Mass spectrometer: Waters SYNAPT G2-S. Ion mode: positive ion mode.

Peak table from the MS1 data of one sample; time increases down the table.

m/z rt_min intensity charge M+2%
581.3061 15.75 9.9e3 - -
806.4761 15.89 3.3e3 - -
814.6653 15.95 6.4e3 - -
808.9429 15.95 5.0e3 - -
827.0529 15.95 4.5e3 - -
808.7434 15.95 4.4e3 - -
827.6220 15.95 4.3e3 - -
826.8817 15.95 4.1e3 - -
839.4532 16.01 5.3e3 - -
849.5824 16.01 3.0e3 - -
849.5016 16.01 3.0e3 - -
462.2650 16.10 9.9e3 - -
113.9640 16.10 3.4e3 - -
136.0619 16.15 2.1e3 - -
552.2050 16.24 4.5e3 1 16
230.8895 16.24 4.3e3 - -
495.1566 16.24 1.9e3 - -
191.9404 16.24 1.3e3 - -
186.9000 16.24 1.3e3 - -
241.8836 16.24 1.1e3 - -
667.1979 16.24 1.1e3 - -
262.8603 16.24 1.1e3 - -
534.1947 16.30 1.9e3 - -
213.8881 16.30 1.7e3 - -
496.6889 16.30 1.6e3 - -
294.5594 16.30 1.3e3 - -
218.8670 16.38 8.1e3 - -
202.8721 16.38 8.0e3 - -
244.8664 16.38 5.2e3 - -
258.8857 16.38 4.4e3 - -
172.8619 16.38 4.3e3 - -
278.8329 16.38 4.1e3 1 30
245.8649 16.38 3.0e3 - -
173.8693 16.38 2.5e3 - -
316.7956 16.38 2.4e3 - -
378.7578 16.38 2.4e3 - -
570.2154 16.38 2.2e3 - -
386.7784 16.38 1.8e3 - -
274.8020 16.38 1.7e3 - -
141.9590 16.38 1.5e3 - -
